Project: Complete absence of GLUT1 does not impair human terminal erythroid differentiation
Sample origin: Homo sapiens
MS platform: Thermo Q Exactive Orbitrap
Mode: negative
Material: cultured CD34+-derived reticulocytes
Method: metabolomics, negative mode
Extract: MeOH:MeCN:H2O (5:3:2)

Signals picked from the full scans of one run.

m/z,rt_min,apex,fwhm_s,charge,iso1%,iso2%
242.918,0.61,4.5e5,2,-,-,-
280.827,0.61,4.4e5,1,-,-,-
234.886,0.61,4.2e5,1,-,-,-
174.930,0.61,4.1e5,1,-,-,-
314.893,0.61,4.0e5,2,-,-,-
294.842,0.61,3.4e5,1,-,-,-
185.993,0.61,3.3e5,1,-,-,-
288.859,0.61,3.2e5,1,-,-,-
164.956,0.61,2.9e5,2,-,-,-
286.861,0.61,2.9e5,1,-,-,-
162.911,0.61,2.9e5,1,-,-,-
386.017,0.61,2.7e5,1,-,-,-
258.931,0.61,2.6e5,2,-,-,-
244.897,0.61,2.1e5,1,-,-,-
304.871,0.61,2.0e5,1,-,-,-
294.803,0.61,1.9e5,1,-,-,-
148.979,0.61,1.8e5,1,-,-,-
308.819,0.61,1.5e5,1,-,-,-
236.883,0.61,1.4e5,1,-,-,-
360.833,0.61,1.3e5,1,-,-,-
197.060,0.61,1.2e5,3,-,-,-
258.913,0.61,1.1e5,1,-,-,-
316.851,0.61,1.0e5,2,-,-,-
318.848,0.61,1.0e5,2,-,-,-
124.006,0.61,9.4e4,2,-,-,-
302.856,0.61,8.8e4,1,-,-,-
398.893,0.61,8.6e4,1,-,-,-
89.023,0.62,5.4e6,2,1,4,-
116.971,0.62,4.4e6,2,1,2,32
256.934,0.62,4.1e5,1,-,-,-
324.921,0.62,3.4e5,2,-,-,-
244.915,0.62,3.1e5,2,-,-,-
228.902,0.62,2.4e5,2,-,-,-
310.906,0.62,2.3e5,2,-,-,-
230.899,0.62,1.7e5,2,-,-,-
171.026,0.62,1.6e5,1,-,-,-
420.940,0.62,9.9e4,1,-,-,-
74.023,0.62,9.0e4,2,-,-,-
340.895,0.62,8.3e4,2,-,-,-
408.921,0.62,7.9e4,1,-,-,-
181.071,0.62,9.3e6,2,1,7,-
141.016,0.62,8.4e6,4,1,5,1
127.000,0.62,5.7e6,7,1,3,1
217.048,0.62,2.1e6,2,1,7,35
119.034,0.62,1.8e6,2,1,4,-
113.023,0.62,1.8e6,2,1,6,-
71.012,0.62,1.8e6,2,1,3,-
101.023,0.62,1.8e6,2,1,4,-
161.044,0.62,1.4e6,2,1,6,-
143.034,0.62,9.1e5,2,-,-,-
223.019,0.62,7.7e5,6,1,6,2
225.061,0.62,7.6e5,2,1,8,-
245.043,0.62,4.6e5,2,1,7,29
85.028,0.62,4.4e5,2,-,-,-
280.978,0.62,4.4e5,2,-,-,-
184.959,0.62,4.2e5,2,-,-,-
198.975,0.62,4.1e5,2,-,-,-
131.034,0.62,4.1e5,2,1,7,-
348.966,0.62,3.5e5,3,1,12,37
346.056,0.62,3.3e5,2,1,14,-
73.028,0.62,3.3e5,1,-,-,-
252.947,0.62,3.2e5,4,-,-,-
362.982,0.62,3.2e5,2,1,10,39
334.950,0.62,2.5e5,4,-,-,-
163.060,0.62,2.5e5,2,-,-,-
209.066,0.62,2.5e5,2,-,-,-
359.120,0.62,2.4e5,2,-,-,-
239.077,0.62,2.2e5,2,-,-,-
170.943,0.62,2.1e5,2,-,-,-
227.077,0.62,1.7e5,2,-,-,-
430.969,0.62,1.6e5,2,-,-,-
142.974,0.62,1.4e5,5,-,-,-
200.972,0.62,1.3e5,2,-,-,-
238.931,0.62,1.3e5,6,-,-,-
282.976,0.62,1.3e5,2,-,-,-
186.956,0.62,1.2e5,2,-,-,-
125.023,0.62,1.2e5,2,-,-,-
416.953,0.62,1.1e5,4,-,-,-
336.947,0.62,1.1e5,2,-,-,-
139.000,0.62,9.8e4,2,-,-,-
83.023,0.62,9.3e4,4,-,-,-
254.944,0.62,8.8e4,4,-,-,-
83.012,0.62,8.5e4,1,-,-,-
364.940,0.62,8.5e4,3,-,-,-
277.033,0.62,8.1e4,4,-,-,-
392.909,0.62,7.9e4,2,-,-,-
113.987,0.62,7.6e4,1,-,-,-
209.004,0.63,6.7e5,7,1,5,-
305.023,0.63,5.5e5,6,1,9,-
387.026,0.63,3.0e5,6,-,-,-
156.990,0.63,2.4e5,4,-,-,-
130.061,0.63,1.5e5,1,-,-,-
320.935,0.63,1.2e5,5,-,-,-
444.985,0.63,1.1e5,3,-,-,-
154.061,0.63,1.1e5,2,-,-,-
188.020,0.63,1.0e5,1,-,-,-
115.039,0.63,9.8e4,2,-,-,-
198.049,0.63,9.6e4,1,-,-,-
512.972,0.63,9.1e4,2,-,-,-
212.065,0.63,8.4e4,1,-,-,-
195.087,0.65,2.7e5,2,1,8,-
129.054,0.65,1.6e5,2,-,-,-
138.055,0.65,1.1e5,1,-,-,-
87.044,0.65,1.0e5,2,-,-,-
171.042,0.65,9.0e4,2,-,-,-
291.007,0.67,7.1e5,7,-,-,-
373.010,0.67,4.8e5,7,1,11,2
455.013,0.67,1.9e5,6,-,-,-
469.029,0.67,1.2e5,6,1,18,-
537.016,0.67,1.1e5,6,-,-,-
306.981,0.67,9.0e4,7,1,9,-
99.005,0.67,8.1e4,12,-,-,-
403.000,0.67,7.8e4,7,-,-,-
276.992,0.70,6.0e5,7,1,7,2
262.976,0.70,4.7e5,6,1,6,2
194.988,0.70,4.3e5,8,1,5,-
358.995,0.70,4.3e5,7,-,-,-
344.979,0.70,3.3e5,5,1,8,3
330.963,0.70,2.2e5,6,1,9,-
440.998,0.70,2.1e5,7,-,-,-
426.982,0.70,1.5e5,4,-,-,-
523.001,0.70,1.2e5,5,1,18,-
412.966,0.70,1.1e5,5,-,-,-
388.984,0.70,1.1e5,7,-,-,-
508.985,0.70,1.0e5,4,1,15,-
374.969,0.70,1.0e5,6,1,11,8
538.975,0.70,8.1e4,6,1,13,8
494.969,0.70,7.9e4,4,-,-,-
360.953,0.70,8.6e4,5,1,7,8
292.966,0.70,7.9e4,5,1,8,-
456.972,0.70,7.7e4,5,1,16,8
112.984,0.72,2.1e6,13,-,-,-
248.960,0.72,2.9e5,7,1,5,-
180.972,0.72,2.8e5,9,1,4,-
316.948,0.73,1.1e5,7,-,-,-
128.958,0.77,1.1e5,9,-,-,-
220.965,0.78,7.6e4,7,-,-,-
286.937,0.78,7.5e4,8,-,-,-
84.989,0.81,1.3e5,16,-,-,-
218.949,0.81,1.2e5,11,-,-,-
215.032,0.81,1.1e5,7,1,7,-
121.028,0.97,2.5e5,9,1,8,-
137.023,1.40,7.6e4,11,-,-,-
134.893,1.54,1.7e5,27,-,-,-
494.181,1.68,1.4e5,2,1,23,-
172.993,1.68,9.1e4,27,1,3,-
359.125,1.68,7.9e4,2,-,-,-
203.082,1.68,1.3e5,2,1,11,-
201.113,1.68,8.1e4,3,1,10,-
464.207,1.69,3.2e5,2,1,23,-
157.086,1.69,7.7e4,4,1,13,-
187.006,1.71,3.1e5,2,1,10,-
167.107,1.71,2.1e5,2,1,10,-
237.113,1.71,1.9e5,2,1,16,-
460.176,1.71,1.8e5,2,-,-,-
142.065,1.71,1.8e5,2,-,-,-
168.988,1.71,1.6e5,2,-,-,-
186.055,1.71,1.3e5,2,-,-,-
325.166,1.71,8.4e4,7,-,-,-
221.081,1.72,4.2e5,2,1,13,-
211.097,1.72,1.2e5,2,1,11,-
229.144,1.72,1.1e5,3,1,14,-
214.144,1.72,8.5e4,2,-,-,-
115.075,1.73,9.2e5,2,1,7,-
171.102,1.73,4.1e5,4,1,10,-
173.117,1.73,1.9e5,3,1,8,-
245.139,1.73,1.2e5,2,-,-,-
195.066,1.73,8.5e4,2,-,-,-
158.977,1.73,7.6e4,6,1,13,-
174.955,1.74,1.0e5,19,1,4,-
329.143,1.75,3.2e5,2,-,-,-
277.144,1.75,2.3e5,2,1,17,-
185.117,1.75,1.1e5,5,1,11,-
225.149,1.75,1.1e5,2,1,15,-
243.160,1.75,1.0e5,2,1,13,-
327.181,1.76,2.9e5,2,1,20,-
241.144,1.76,1.8e5,3,1,14,-
188.971,1.76,9.9e4,29,-,-,-
197.060,1.77,1.1e5,21,1,15,-
112.984,1.78,4.2e5,10,-,-,-
242.176,1.78,2.0e5,2,-,-,-
299.044,1.79,3.6e5,4,-,-,-
199.133,1.79,9.8e4,5,1,14,-
307.065,1.80,9.4e4,6,1,8,7
239.077,1.80,3.5e6,6,1,4,7
285.083,1.80,8.9e5,6,-,-,-
121.028,1.80,3.3e5,3,1,10,-
240.077,1.80,2.4e5,6,1,20,5
299.099,1.80,1.8e5,6,1,9,7
221.066,1.80,1.2e5,6,1,7,8
277.051,1.80,1.1e5,6,-,-,-
129.091,1.81,5.8e5,2,1,7,-
275.054,1.81,2.8e5,6,-,-,-
443.141,1.81,7.8e4,5,1,28,11
242.176,1.82,7.6e5,2,1,14,-
165.040,1.84,1.9e6,2,1,4,7
540.331,1.84,2.6e5,4,1,26,5
149.008,1.84,2.1e5,2,-,-,-
166.039,1.84,2.0e5,2,1,5,-
225.061,1.84,1.2e5,2,-,-,-
